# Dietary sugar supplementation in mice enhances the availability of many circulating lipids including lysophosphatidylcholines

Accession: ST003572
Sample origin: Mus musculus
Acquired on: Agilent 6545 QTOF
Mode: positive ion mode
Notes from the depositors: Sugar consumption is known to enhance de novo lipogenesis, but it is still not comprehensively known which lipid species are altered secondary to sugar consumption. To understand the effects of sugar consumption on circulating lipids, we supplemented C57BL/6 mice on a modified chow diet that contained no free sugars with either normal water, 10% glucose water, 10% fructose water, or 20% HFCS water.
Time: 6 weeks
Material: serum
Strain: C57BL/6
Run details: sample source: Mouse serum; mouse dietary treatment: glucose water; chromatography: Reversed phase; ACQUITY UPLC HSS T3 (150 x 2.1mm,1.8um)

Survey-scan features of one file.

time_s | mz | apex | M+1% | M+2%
1228 | 616.6 | 3.5e2 | - | -
1228 | 284.3 | 3.3e2 | - | -
1229 | 593.6 | 1.0e3 | 43 | -
1229 | 678.6 | 7.4e2 | - | -
1230 | 677.5 | 1.6e3 | - | -
1230 | 693.5 | 3.7e2 | - | -
1230 | 242.9 | 3.5e2 | - | -
1230 | 936.6 | 2.6e2 | - | -
1231 | 802.6 | 3.2e2 | - | -
1233 | 741.5 | 4.0e2 | - | -
1234 | 678.6 | 3.5e2 | - | -
1234 | 473.4 | 4.2e2 | - | -
1235 | 671.5 | 1.6e3 | 41 | -
1235 | 666.6 | 6.7e2 | - | -
1235 | 687.5 | 3.5e2 | - | -
1235 | 716.4 | 2.8e2 | - | -
1236 | 687.5 | 4.3e2 | - | -
1236 | 216.9 | 3.1e2 | - | -
1236 | 864.5 | 2.8e2 | - | -
1237 | 836.7 | 1.2e3 | 40 | -
1237 | 660.5 | 4.1e2 | - | -
1237 | 748.5 | 3.5e2 | - | -
1237 | 284.3 | 3.0e2 | - | -
1238 | 658.6 | 3.6e2 | - | -
1238 | 619.5 | 1.4e3 | 51 | -
1238 | 579.5 | 6.4e2 | 55 | -
1238 | 902.7 | 3.7e2 | - | -
1239 | 593.5 | 6.2e2 | - | -
1239 | 850.7 | 5.6e2 | - | -
1239 | 794.7 | 5.5e2 | - | -
1239 | 899.8 | 3.9e2 | - | -
1239 | 614.6 | 5.5e2 | - | -
1241 | 802.6 | 9.2e2 | 60 | -
1242 | 824.6 | 5.6e2 | 67 | -
1242 | 754.6 | 3.0e2 | - | -
1242 | 645.5 | 3.9e2 | - | -
1242 | 746.6 | 2.7e2 | - | -
1243 | 741.5 | 4.4e2 | - | -
1243 | 816.7 | 3.4e2 | - | -
1245 | 603.5 | 3.8e2 | - | -
1245 | 722.6 | 4.0e2 | - | -
1245 | 288.9 | 4.0e2 | - | -
1246 | 716.4 | 3.4e2 | - | -
1246 | 725.5 | 3.2e2 | - | -
1246 | 785.2 | 2.8e2 | - | -
1246 | 216.9 | 3.8e2 | - | -
1247 | 792.7 | 7.5e2 | - | -
1248 | 676.6 | 3.2e2 | - | -
1249 | 440.4 | 3.4e2 | - | -
1250 | 749.8 | 1.5e3 | 52 | -
1250 | 686.6 | 7.2e2 | - | -
1250 | 792.7 | 1.1e3 | 61 | -
1250 | 722.6 | 7.9e2 | 53 | -
1250 | 743.6 | 6.1e2 | 62 | -
1251 | 709.7 | 9.0e2 | - | -
1251 | 710.7 | 7.1e2 | - | -
1251 | 370.4 | 5.9e2 | - | -
1251 | 723.7 | 6.3e2 | - | -
1251 | 687.6 | 5.6e2 | - | -
1252 | 622.6 | 1.7e3 | 48 | -
1252 | 806.7 | 5.6e2 | 63 | -
1252 | 604.6 | 6.8e2 | 56 | -
1252 | 663.5 | 3.6e2 | - | -
1253 | 716.4 | 3.3e2 | - | -
1253 | 688.6 | 3.3e2 | - | -
1253 | 768.7 | 1.1e3 | - | -
1253 | 744.5 | 2.9e2 | - | -
1255 | 698.6 | 1.1e3 | 53 | -
1255 | 782.7 | 4.2e2 | 71 | -
1255 | 769.7 | 7.7e2 | - | -
1255 | 663.6 | 3.8e2 | - | -
1255 | 748.5 | 3.7e2 | - | -
1256 | 629.5 | 1.1e3 | - | -
1256 | 607.6 | 4.3e2 | - | -
1256 | 220.9 | 4.0e2 | - | -
1258 | 719.5 | 3.1e2 | - | -
1259 | 704.6 | 1.1e3 | - | -
1259 | 576.5 | 6.9e2 | - | -
1259 | 665.5 | 4.7e2 | - | -
1259 | 288.9 | 3.3e2 | - | -
1259 | 284.3 | 2.6e2 | - | -
1260 | 723.5 | 3.5e2 | - | -
1260 | 577.5 | 3.5e2 | - | -
1261 | 338.3 | 5.3e2 | - | -
1262 | 848.7 | 4.1e2 | - | -
1265 | 816.7 | 5.0e2 | - | -
1265 | 746.6 | 4.4e2 | - | -
1266 | 705.5 | 9.6e2 | 69 | -
1266 | 672.6 | 6.7e2 | - | -
1266 | 722.5 | 5.4e2 | - | -
1267 | 727.5 | 9.2e2 | - | -
1267 | 820.6 | 3.3e2 | - | -
1268 | 650.6 | 6.8e2 | 45 | -
1269 | 646.6 | 4.0e2 | - | -
1269 | 624.6 | 5.0e2 | - | -
1271 | 744.5 | 3.9e2 | - | -
1271 | 748.5 | 3.5e2 | - | -
1272 | 820.6 | 4.3e2 | - | -
1272 | 766.7 | 1.4e3 | - | -
1272 | 806.7 | 6.5e2 | - | -
1272 | 723.6 | 5.6e2 | - | -
1272 | 794.7 | 3.7e2 | - | -
1272 | 804.7 | 3.1e2 | - | -
1273 | 744.6 | 9.0e2 | 54 | -
1273 | 791.7 | 3.7e2 | - | -
1273 | 690.6 | 3.6e2 | - | -
1273 | 663.5 | 3.4e2 | - | -
1273 | 220.9 | 2.9e2 | - | -
1273 | 743.5 | 6.7e2 | - | -
1273 | 766.5 | 3.3e2 | - | -
1274 | 749.5 | 1.4e3 | - | -
1274 | 793.7 | 9.1e2 | - | -
1274 | 722.6 | 8.2e2 | - | -
1274 | 820.6 | 3.8e2 | - | -
1274 | 440.4 | 3.0e2 | - | -
1274 | 790.7 | 5.7e2 | - | -
1274 | 807.7 | 5.0e2 | - | -
1275 | 723.7 | 7.5e2 | 66 | -
1275 | 668.7 | 4.4e2 | - | -
1275 | 618.6 | 6.2e2 | - | -
1275 | 737.7 | 4.5e2 | - | -
1276 | 636.6 | 1.2e3 | 64 | -
1277 | 722.6 | 5.4e2 | - | -
1278 | 484.4 | 6.1e2 | - | -
1278 | 700.6 | 5.6e2 | - | -
1278 | 699.6 | 5.4e2 | - | -
1278 | 731.6 | 4.0e2 | - | -
1279 | 696.6 | 5.9e2 | - | -
1279 | 980.6 | 2.9e2 | - | -
1279 | 725.6 | 3.2e2 | - | -
1280 | 311.2 | 7.1e2 | - | -
1280 | 719.5 | 7.0e2 | - | -
1280 | 820.6 | 5.2e2 | 72 | -
1280 | 679.6 | 4.2e2 | - | -
1280 | 293.2 | 1.4e3 | - | -
1280 | 698.6 | 1.1e3 | - | -
1280 | 765.6 | 5.9e2 | - | -
1281 | 725.5 | 5.1e2 | 67 | -
1282 | 284.3 | 3.7e2 | - | -
1283 | 288.9 | 4.1e2 | - | -
1284 | 283.3 | 9.2e2 | - | -
1284 | 936.6 | 2.8e2 | - | -
1285 | 647.6 | 9.3e2 | 43 | -
1285 | 672.5 | 3.2e2 | - | -
1285 | 220.9 | 3.2e2 | - | -
1286 | 657.5 | 3.5e2 | - | -
1287 | 529.5 | 1.2e3 | 36 | -
1287 | 641.5 | 1.0e3 | 50 | -
1288 | 545.5 | 4.1e2 | - | -
1289 | 605.5 | 6.6e2 | - | -
1289 | 216.9 | 4.0e2 | - | -
1290 | 672.5 | 4.3e2 | - | -
1290 | 288.9 | 3.9e2 | - | -
1290 | 936.6 | 3.1e2 | - | -
1290 | 367.3 | 3.0e2 | - | -
1291 | 440.4 | 2.8e2 | - | -
1293 | 671.5 | 1.5e3 | 44 | -
1294 | 631.6 | 1.8e3 | 46 | -
1294 | 609.6 | 4.4e2 | - | -
1294 | 709.6 | 4.3e2 | - | -
1295 | 284.3 | 3.1e2 | - | -
1297 | 737.8 | 1.4e3 | - | -
1297 | 752.7 | 4.9e2 | - | -
1299 | 632.6 | 1.1e3 | 46 | -
1299 | 751.8 | 8.0e2 | - | -
1299 | 748.6 | 3.9e2 | - | -
1299 | 688.6 | 3.6e2 | - | -
1299 | 738.8 | 8.2e2 | - | -
1300 | 725.5 | 4.8e2 | - | -
1301 | 734.6 | 1.0e3 | - | -
1301 | 683.6 | 4.9e2 | - | -
1301 | 669.5 | 4.1e2 | - | -
1302 | 790.7 | 4.8e2 | 62 | -
1302 | 748.7 | 4.1e2 | - | -
1302 | 716.4 | 3.4e2 | - | -
1303 | 786.7 | 3.5e2 | - | -
1303 | 657.6 | 1.2e3 | 38 | -
1303 | 635.6 | 3.1e2 | - | -
1305 | 383.3 | 1.6e3 | 35 | -
1305 | 766.7 | 1.5e3 | - | -
1305 | 288.9 | 4.1e2 | - | -
1305 | 702.6 | 6.5e2 | - | -
1307 | 696.6 | 7.8e2 | 62 | -
1307 | 868.7 | 3.3e2 | - | -
1307 | 744.5 | 2.7e2 | - | -
1307 | 701.5 | 1.3e3 | - | -
1307 | 780.7 | 7.8e2 | 60 | -
1309 | 716.4 | 3.6e2 | - | -
1309 | 284.3 | 3.3e2 | - | -
1310 | 792.6 | 3.1e2 | - | -
1311 | 734.6 | 1.2e3 | 68 | -
1311 | 748.7 | 6.2e2 | 51 | -
1312 | 670.5 | 4.2e2 | - | -
1313 | 784.6 | 4.6e2 | - | -
1313 | 800.7 | 3.9e2 | - | -
1313 | 686.6 | 3.7e2 | - | -
1313 | 284.3 | 3.1e2 | - | -
1313 | 685.6 | 3.0e2 | - | -
1313 | 695.6 | 6.7e2 | - | -
1313 | 707.5 | 4.4e2 | - | -
